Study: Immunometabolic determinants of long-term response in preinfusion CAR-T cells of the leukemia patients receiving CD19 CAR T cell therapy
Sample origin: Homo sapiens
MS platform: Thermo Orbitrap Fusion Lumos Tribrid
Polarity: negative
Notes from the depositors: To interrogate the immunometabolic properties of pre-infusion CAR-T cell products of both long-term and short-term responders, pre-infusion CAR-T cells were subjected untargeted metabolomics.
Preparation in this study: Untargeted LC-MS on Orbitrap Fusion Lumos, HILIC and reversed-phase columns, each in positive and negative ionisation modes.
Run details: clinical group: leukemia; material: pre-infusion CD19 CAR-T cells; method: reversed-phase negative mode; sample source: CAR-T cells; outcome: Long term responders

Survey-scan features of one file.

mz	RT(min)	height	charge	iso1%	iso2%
599.0356	8.63	1.7e5	-	-	-
593.0450	8.63	1.5e5	-	-	-
526.9961	8.63	1.5e5	-	-	-
563.0158	8.63	1.5e5	-	-	-
623.0355	8.63	1.2e5	-	-	-
557.0056	8.63	1.2e5	-	-	-
711.0290	8.63	1.2e5	-	-	-
663.0278	8.63	1.1e5	-	-	-
707.0534	8.63	1.0e5	-	-	-
637.0111	8.63	9.7e4	-	-	-
747.5675	8.63	9.5e4	-	-	-
354.9834	8.63	9.2e4	-	-	-
565.0311	8.63	9.2e4	-	-	-
199.0239	8.63	9.0e4	-	-	-
385.0299	8.63	7.9e4	-	-	-
545.0635	8.63	6.9e4	-	-	-
742.5415	8.64	2.4e5	1	52	-
533.0434	8.64	2.4e5	-	-	-
597.0189	8.64	1.9e5	-	-	-
478.9962	8.64	1.8e5	-	-	-
619.0216	8.64	1.7e5	-	-	-
545.0441	8.64	1.5e5	-	-	-
611.0354	8.64	1.4e5	-	-	-
693.0389	8.64	1.4e5	-	-	-
615.0085	8.64	1.3e5	-	-	-
571.0219	8.64	1.3e5	-	-	-
675.0491	8.64	1.3e5	-	-	-
609.0386	8.64	1.3e5	-	-	-
548.9995	8.64	1.2e5	-	-	-
325.1848	8.64	1.2e5	-	-	-
617.0045	8.64	1.1e5	-	-	-
553.0503	8.64	1.1e5	-	-	-
647.0158	8.64	1.0e5	-	-	-
145.0509	8.64	1.0e5	-	-	-
596.9981	8.64	9.6e4	-	-	-
250.9955	8.64	8.7e4	-	-	-
321.0175	8.64	8.1e4	-	-	-
129.9367	8.64	7.9e4	-	-	-
589.0123	8.65	1.1e5	-	-	-
611.0137	8.65	1.1e5	-	-	-
569.0050	8.65	8.8e4	-	-	-
552.9924	8.65	7.9e4	-	-	-
521.0248	8.66	1.7e5	-	-	-
605.0054	8.66	1.0e5	-	-	-
593.0050	8.66	1.0e5	-	-	-
832.6053	8.66	9.6e4	-	-	-
641.0262	8.66	9.4e4	-	-	-
473.0428	8.66	8.7e4	-	-	-
486.9838	8.66	8.4e4	-	-	-
131.0352	8.66	7.2e4	-	-	-
504.9935	8.67	1.2e5	-	-	-
583.0409	8.68	2.1e5	-	-	-
574.9957	8.68	1.1e5	-	-	-
806.5846	8.68	1.1e5	-	-	-
508.9865	8.68	9.6e4	-	-	-
850.5620	8.68	8.7e4	-	-	-
577.0508	8.68	8.6e4	-	-	-
725.0449	8.68	8.4e4	-	-	-
768.5572	8.68	5.7e4	-	-	-
240.0652	8.69	1.2e5	-	-	-
461.0437	8.70	8.5e4	-	-	-
623.0149	8.70	8.4e4	-	-	-
603.0481	8.70	8.3e4	-	-	-
532.9861	8.71	7.1e4	-	-	-
587.0149	8.72	1.7e5	-	-	-
339.2008	8.72	1.7e5	-	-	-
633.0380	8.72	1.5e5	-	-	-
647.0532	8.72	1.2e5	-	-	-
500.2791	8.72	9.6e4	-	-	-
248.9970	8.72	9.4e4	-	-	-
178.2919	8.72	9.4e4	-	-	-
343.0198	8.72	8.9e4	-	-	-
579.0659	8.72	8.7e4	-	-	-
282.9818	8.72	8.3e4	-	-	-
176.9980	8.72	7.8e4	-	-	-
254.9875	8.72	7.6e4	-	-	-
129.0197	8.72	6.8e4	-	-	-
507.0462	8.72	6.7e4	-	-	-
416.9815	8.72	6.4e4	-	-	-
535.0404	8.72	6.2e4	-	-	-
433.0478	8.72	6.1e4	-	-	-
526.2953	8.73	1.8e5	-	-	-
615.0476	8.73	1.4e5	-	-	-
591.0082	8.73	9.5e4	-	-	-
697.0493	8.73	7.8e4	-	-	-
487.0404	8.73	6.7e4	-	-	-
643.0424	8.74	1.6e5	-	-	-
126.9052	8.74	5.9e4	-	-	-
390.9845	8.75	7.3e4	-	-	-
564.9921	8.76	8.3e4	-	-	-
827.5665	8.77	1.3e5	-	-	-
540.9927	8.77	1.0e5	-	-	-
595.0411	8.77	9.7e4	-	-	-
832.6051	8.77	8.7e4	-	-	-
631.0429	8.77	8.3e4	-	-	-
649.0329	8.77	8.1e4	-	-	-
605.0454	8.77	8.0e4	-	-	-
645.0383	8.77	7.3e4	-	-	-
232.9854	8.77	7.0e4	-	-	-
130.9929	8.77	6.8e4	-	-	-
870.5509	8.77	6.7e4	-	-	-
312.1727	8.78	2.8e5	-	-	-
808.3134	8.78	2.3e5	-	-	-
615.0096	8.78	1.3e5	-	-	-
621.0186	8.78	1.0e5	-	-	-
575.0346	8.78	9.0e4	-	-	-
327.0072	8.78	6.9e4	-	-	-
231.0057	8.78	6.8e4	-	-	-
366.9840	8.78	6.7e4	-	-	-
613.0527	8.78	5.2e4	-	-	-
342.9827	8.79	6.4e4	-	-	-
605.0051	8.80	9.2e4	-	-	-
641.0254	8.80	7.6e4	-	-	-
173.0038	8.81	6.6e4	-	-	-
429.0367	8.81	6.4e4	-	-	-
584.9988	8.82	1.3e5	-	-	-
629.0631	8.82	9.8e4	-	-	-
625.0309	8.82	9.8e4	-	-	-
657.0579	8.82	9.3e4	-	-	-
559.0411	8.82	8.9e4	-	-	-
260.9976	8.82	7.9e4	-	-	-
154.9929	8.82	6.9e4	-	-	-
603.0480	8.82	6.7e4	-	-	-
256.9852	8.82	6.6e4	-	-	-
330.9830	8.82	5.9e4	-	-	-
605.0253	8.83	8.2e4	-	-	-
327.2546	8.84	2.0e5	-	-	-
475.0397	8.84	6.0e4	-	-	-
553.0505	8.85	6.2e4	-	-	-
587.0353	8.85	5.9e4	-	-	-
808.3133	8.86	2.2e5	-	-	-
372.1438	8.87	1.5e5	-	-	-
292.9845	8.87	7.5e4	-	-	-
409.0297	8.87	5.4e4	-	-	-
395.0327	8.87	5.2e4	-	-	-
647.0164	8.88	8.5e4	-	-	-
122.0251	8.88	5.5e4	-	-	-
555.0476	8.88	5.1e4	-	-	-
631.0212	8.91	6.7e4	-	-	-
440.9811	8.91	5.1e4	-	-	-
378.9839	8.91	5.0e4	-	-	-
202.1275	8.91	1.1e5	-	-	-
596.9986	8.91	7.2e4	-	-	-
127.0152	8.91	6.6e4	-	-	-
429.0370	8.91	6.4e4	-	-	-
258.9817	8.91	5.8e4	-	-	-
521.0439	8.91	5.0e4	-	-	-
202.0432	8.92	2.4e5	-	-	-
675.0494	8.92	1.0e5	-	-	-
647.0529	8.92	9.2e4	-	-	-
248.9970	8.92	6.6e4	-	-	-
421.0298	8.92	6.2e4	-	-	-
270.9815	8.92	6.1e4	-	-	-
575.0546	8.92	5.8e4	-	-	-
229.1810	8.93	7.3e4	-	-	-
202.1321	8.94	9.0e4	-	-	-
392.9813	8.94	5.4e4	-	-	-
235.0000	8.95	7.3e4	-	-	-
202.1392	8.95	7.1e4	-	-	-
649.0332	8.95	6.9e4	-	-	-
461.0439	8.95	6.4e4	-	-	-
265.0104	8.95	6.1e4	-	-	-
363.0257	8.95	5.6e4	-	-	-
768.5569	8.95	5.4e4	-	-	-
497.0615	8.95	4.7e4	-	-	-
507.0465	8.95	4.4e4	-	-	-
766.5413	8.96	1.3e5	-	-	-
282.9819	8.96	7.9e4	-	-	-
679.0599	8.96	6.5e4	-	-	-
885.5523	8.96	5.7e4	-	-	-
527.0528	8.96	5.6e4	-	-	-
615.0089	8.97	8.5e4	-	-	-
236.9964	8.97	7.2e4	-	-	-
625.0114	8.97	7.1e4	-	-	-
313.2394	8.98	8.1e4	-	-	-
178.2933	8.99	3.0e5	-	-	-
202.1183	8.99	1.7e5	-	-	-
725.0446	8.99	8.3e4	-	-	-
178.9940	8.99	7.1e4	-	-	-
856.6079	8.99	5.4e4	-	-	-
563.0547	8.99	5.3e4	-	-	-
292.9850	8.99	4.8e4	-	-	-
569.0052	9.00	7.5e4	-	-	-
429.0369	9.00	6.5e4	-	-	-
639.0295	9.00	5.3e4	-	-	-
757.0496	9.01	6.4e4	-	-	-
202.0312	9.03	1.8e5	-	-	-
665.0436	9.03	8.9e4	-	-	-
245.0044	9.03	7.3e4	-	-	-
697.0484	9.03	7.3e4	-	-	-
404.9808	9.03	7.1e4	-	-	-
635.0152	9.03	6.3e4	-	-	-
254.9875	9.03	5.7e4	-	-	-
202.1222	9.04	1.3e5	-	-	-
460.9866	9.04	5.8e4	-	-	-
256.8469	9.04	5.2e4	-	-	-
525.0560	9.04	4.9e4	-	-	-
603.0292	9.04	4.5e4	-	-	-
711.0279	9.05	7.6e4	-	-	-
269.0039	9.05	6.6e4	-	-	-
